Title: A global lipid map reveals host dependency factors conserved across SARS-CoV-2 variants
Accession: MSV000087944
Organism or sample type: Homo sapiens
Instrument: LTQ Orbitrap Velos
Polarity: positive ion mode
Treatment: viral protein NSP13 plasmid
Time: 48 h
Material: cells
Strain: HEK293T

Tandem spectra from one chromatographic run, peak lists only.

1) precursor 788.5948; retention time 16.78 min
97.0517 4
100.0162 7
104.8789 4
110.9790 4
115.0465 4
139.8268 5
143.1559 5
184.0743 100
185.0780 12
192.8278 7
219.1773 6
400.2494 4
448.2674 5

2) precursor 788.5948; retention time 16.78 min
184.1201 20
307.2004 5
312.9993 3
337.1342 3
476.3763 5
521.3303 4
577.5782 10
589.5853 14
602.7044 8
603.5978 54
605.4435 4
610.6028 8
647.5095 36
660.4752 3
706.6493 5
712.5591 6
728.6482 18
729.5631 41
730.5252 100
736.6966 3
742.5894 4
745.6225 3
751.8823 4
770.6649 13
771.5807 9

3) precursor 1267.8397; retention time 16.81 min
492.3526 23
598.2371 10
622.4411 30
635.2786 13
725.5312 14
730.5269 16
731.6071 13
755.7676 8
875.4634 56
898.6062 12
902.6089 48
903.6276 13
924.7961 8
929.6472 9
931.8605 8
985.6482 61
993.9540 22
1040.3793 60
1041.5743 98
1042.2416 12
1095.7318 13
1097.1072 51
1097.7534 55
1153.8829 100
1207.8785 13
1209.6172 41
1249.9702 12
1267.8525 53

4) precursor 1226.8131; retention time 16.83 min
875.5384 4
931.6706 7
985.5062 9
1041.4094 46
1096.8438 29
1097.6516 75
1152.0822 7
1153.0286 45
1153.6967 100
1154.4623 5

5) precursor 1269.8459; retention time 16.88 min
631.3246 16
752.8016 15
785.5703 26
844.7044 18
875.6727 55
899.9600 23
930.4590 40
932.6730 71
933.5383 16
965.2802 15
972.4290 12
984.4692 11
985.2562 24
985.9208 31
986.7333 43
1041.7787 79
1042.5718 100
1043.7164 30
1098.0957 59
1098.9041 46
1121.0272 10
1126.0706 27
1139.6815 13
1154.7025 9
1155.7999 50
1209.8357 26
1210.5801 9
1212.0728 12

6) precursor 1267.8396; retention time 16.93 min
380.7624 42
571.0845 7
613.1713 13
617.7773 32
731.3383 13
844.6667 25
870.3884 33
875.6392 30
899.7878 30
931.9496 36
933.1936 10
938.6951 6
961.5303 42
970.7215 99
1023.7145 21
1041.6730 86
1096.5443 18
1097.8779 51
1119.7142 11
1126.2036 78
1135.3474 27
1152.8040 37
1207.7130 68
1209.8822 53
1211.2184 67
1221.8992 29
1235.7499 48
1249.8240 100

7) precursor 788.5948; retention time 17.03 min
184.0309 29
364.3539 3
367.1813 10
368.2590 5
462.4470 6
506.1610 7
521.2169 4
550.2153 3
589.8517 4
601.4584 4
602.5725 13
603.6013 53
609.7036 3
611.0163 9
639.4926 3
647.4993 36
665.4942 5
706.4119 21
722.7166 3
728.5292 11
729.6578 8
730.5142 100
745.4912 17
770.7076 11
771.6663 11

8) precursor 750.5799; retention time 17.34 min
184.0560 24
307.9245 4
355.1805 5
359.3000 13
361.4212 5
392.3582 25
429.3148 3
437.1589 7
469.4216 3
496.3143 3
565.6006 10
600.5992 5
609.5145 66
688.9089 4
691.6132 16
692.5235 100
706.7634 4
732.5651 5

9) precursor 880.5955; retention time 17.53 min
100.0125 8
118.1544 5
141.1712 5
142.9495 8
184.0747 38
201.8012 4
254.1808 5
259.8813 4
378.4213 5
432.8846 5
461.9304 5
465.2372 12
502.3871 5
509.2071 18
531.7043 4
538.2153 5
593.6144 4
651.0374 5
718.8785 5
741.0486 5
793.4793 100
796.7682 5

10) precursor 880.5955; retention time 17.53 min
184.0496 4
624.2169 4
792.4854 3
793.4966 100
820.5031 12
821.5214 11
822.5449 3

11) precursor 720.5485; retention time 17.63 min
184.0743 100
185.0779 26
186.0788 11
720.5453 9

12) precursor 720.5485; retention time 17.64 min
184.0459 100
185.0583 31
186.0612 10
596.5220 4

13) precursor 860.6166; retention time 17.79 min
110.0216 4
120.9668 18
146.9829 5
207.9994 100
264.2699 6
283.0200 6
595.4728 4
653.5531 16
674.5271 3
675.5364 19
677.5590 4
801.5418 4

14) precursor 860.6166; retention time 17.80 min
207.9427 34
257.9991 9
282.9883 6
404.2644 3
518.5342 14
536.4576 12
603.5386 14
652.6324 9
653.5759 50
673.4994 4
674.5711 34
675.5664 100
693.5892 4
698.6507 9
740.6075 4
761.5996 4
762.5593 13
763.5695 4
771.5571 5
772.6507 29
773.5413 71
778.4630 58
800.6857 8
801.5936 32
802.5901 6

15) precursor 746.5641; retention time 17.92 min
184.0191 100
185.0491 27
186.0129 11
388.2981 4
622.5214 11
687.5656 4

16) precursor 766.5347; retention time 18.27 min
95.0859 3
133.0867 3
146.9827 63
184.0745 100
339.2911 6
340.2955 6
341.2996 6
561.4909 23
583.4736 55
625.5135 18
707.4667 16
766.5451 6

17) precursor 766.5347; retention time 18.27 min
183.9964 9
583.4669 19
623.5273 9
624.5795 19
625.5263 100
707.4129 94
749.3849 7

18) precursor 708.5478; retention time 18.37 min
184.0745 100
185.0780 27
186.0788 12

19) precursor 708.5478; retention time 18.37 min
184.0567 100
185.0490 33
186.0576 14

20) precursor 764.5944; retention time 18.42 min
95.0866 4
104.1076 22
184.0744 100
339.2912 12
623.5042 19
746.5626 4

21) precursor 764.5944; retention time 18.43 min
184.0641 8
579.5920 5
623.5363 100
706.5470 26
746.5969 14

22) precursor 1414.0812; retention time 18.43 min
706.5161 57
707.5514 100
708.5381 53
720.5233 8
721.5412 14
722.5453 9
889.5145 3
890.5811 7
891.6475 5
1354.9829 4

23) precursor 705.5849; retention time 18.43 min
184.0743 100
185.0781 32
186.0793 12

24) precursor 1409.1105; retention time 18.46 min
685.6063 3
702.8738 6
703.6287 64
704.7908 3
706.5119 91
717.7195 4
720.5948 9
887.9648 4
889.0385 22
889.6655 100

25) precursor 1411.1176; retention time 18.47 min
703.6530 26
704.5607 50
705.6033 30
706.6028 40
707.5833 70
708.6833 37
720.6935 3
721.6087 9
722.6122 6
888.0322 3
889.0287 9
889.6941 49
890.6594 100
891.6528 56
1351.9331 4

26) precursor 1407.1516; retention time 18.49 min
685.5546 4
703.5038 100
704.5644 85
718.7046 4
885.2750 6
886.5881 61
887.6193 71

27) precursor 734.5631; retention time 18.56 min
184.0253 100
185.0374 30
186.0738 12

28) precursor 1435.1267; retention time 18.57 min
703.5489 55
704.5593 44
730.8905 3
732.5273 84
733.5353 74
746.6020 9
747.5076 8
915.5143 92
916.5757 100

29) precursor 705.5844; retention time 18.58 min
184.0744 100
185.0780 28
186.0787 12

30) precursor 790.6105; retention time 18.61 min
184.0381 100
506.3905 5
524.3262 12
603.6199 5
605.6146 14
610.7715 5
649.5478 43
730.8737 4
732.5461 87

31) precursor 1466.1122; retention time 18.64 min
732.5851 65
733.6194 100
734.6049 57
746.5946 9
747.6292 15
748.6227 8
916.6881 6
917.6699 4
1407.1375 5

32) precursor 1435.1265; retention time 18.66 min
702.5591 5
703.5189 61
732.5012 82
733.6553 4
746.5309 8
914.6866 13
915.5720 100

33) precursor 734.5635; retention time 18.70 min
184.0875 100
185.0968 32
186.1154 12

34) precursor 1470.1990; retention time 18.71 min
720.6938 3
732.5654 80
738.6255 62
746.6039 8
752.6826 3
915.5903 100

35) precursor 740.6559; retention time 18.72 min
184.0258 100
185.0503 30
186.0466 13
599.5306 10
722.6767 21

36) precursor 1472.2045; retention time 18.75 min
732.5450 49
733.5363 77
734.5352 43
737.7409 4
738.6260 37
739.6213 65
740.6135 37
747.5994 8
748.5520 7
753.6794 4
914.8939 5
915.5869 43
916.5770 100
917.5625 66
1413.0704 4

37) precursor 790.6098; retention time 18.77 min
184.1000 100
506.5447 6
524.4686 13
591.6813 5
605.6763 20
649.6397 47
730.6176 4
731.7007 7
732.6674 76

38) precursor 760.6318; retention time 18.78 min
146.9827 8
184.0744 100
185.0779 23
186.0787 8
577.5663 55
701.5593 20

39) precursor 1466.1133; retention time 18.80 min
732.5257 72
733.5670 100
734.5449 62
746.5909 10
747.5621 14
748.5968 9
915.5885 3
916.6328 7
917.5789 6
1407.0601 7

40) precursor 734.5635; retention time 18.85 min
184.0299 100
185.0711 27
186.0684 12
482.4099 7

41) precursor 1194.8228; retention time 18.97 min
563.3173 21
619.3763 26
675.4555 46
727.9483 11
729.2199 68
731.4838 60
783.2465 6
783.9067 6
784.7275 38
785.3851 54
786.0605 6
787.4992 13
839.2388 7
840.9893 100
842.2139 4
843.5844 11
895.4963 8
897.0428 45
899.6201 14
953.2564 11

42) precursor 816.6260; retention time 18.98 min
184.0650 4
630.8636 5
631.6481 14
675.5704 15
756.6404 4
757.7120 11
758.5797 100

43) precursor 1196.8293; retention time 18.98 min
205.1238 7
219.1756 60
220.1791 27
415.1777 12
416.1806 11
472.2448 7
563.2309 68
564.2342 100
565.2370 44
619.2939 33
620.2972 62
621.2994 34
675.3562 28
676.3599 60
677.3633 43
712.2850 9
729.2947 7
730.2982 15
731.3014 11
731.4210 27
732.4227 68
733.4257 57
788.4865 26
789.4891 26
844.5483 21
845.5518 27
900.6108 19
901.6142 31

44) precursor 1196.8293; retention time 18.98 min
563.2414 22
564.2465 22
619.2753 22
620.3093 30
675.3463 31
676.3649 50
677.3427 18
729.1243 63
730.2079 77
731.3405 72
732.4050 67
733.4047 33
783.8560 11
784.7049 30
785.5245 78
786.3357 85
787.2397 53
788.3657 22
840.9459 100
842.2589 100
843.2737 56
844.4234 15
897.2005 30
898.2888 68
899.3187 29
900.5523 16
901.5806 12
954.2824 18

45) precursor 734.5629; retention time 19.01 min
184.0305 100
185.0455 26
186.0613 13

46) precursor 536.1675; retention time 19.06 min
91.0578 4
149.0457 35
167.0564 21
221.0856 7
223.0650 10
225.0441 3
239.0964 8
281.0526 34
299.0634 100
341.0193 5
344.9782 17
359.0305 16
415.0388 40

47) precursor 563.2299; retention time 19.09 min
148.9823 22
159.0239 22
161.0122 6
171.0466 16
185.0528 4
186.9991 5
189.0756 11
201.0547 26
203.1073 3
213.0494 19
219.0771 8
231.0783 37
249.0675 43
297.0950 7
307.1186 6
349.1023 7
367.0812 8
379.1164 18
397.1485 36
413.1059 4
415.1534 17
457.1696 100

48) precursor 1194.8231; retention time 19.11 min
563.2858 20
619.3513 25
675.4381 40
727.0829 3
728.1036 12
729.2215 60
731.4587 59
784.5270 49
785.3863 52
786.2630 3
787.5193 14
838.6757 3
840.9395 100
843.5558 9
895.3901 5
897.0244 48
899.5679 12
952.8334 5
953.5526 6

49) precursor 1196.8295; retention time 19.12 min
219.1757 77
220.1792 46
311.9888 10
324.0334 11
416.1824 17
563.2314 78
564.2349 100
565.2346 64
619.2932 44
620.2968 79
621.3012 55
630.7640 14
675.3605 24
676.3581 66
677.3610 63
712.2930 20
731.2950 14
731.4210 29
732.4220 91
733.4243 69
779.7923 11
787.4958 10
788.4897 26
789.4882 33
844.5506 20
845.5524 30
892.5381 11
901.6210 31

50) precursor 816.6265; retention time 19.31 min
630.6791 4
631.6141 100
632.3182 5
675.5001 15
756.6369 4
757.7218 11
758.5827 42

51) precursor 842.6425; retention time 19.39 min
125.0010 3
146.9828 7
184.0744 100
659.5055 18
701.5568 4
760.4911 25
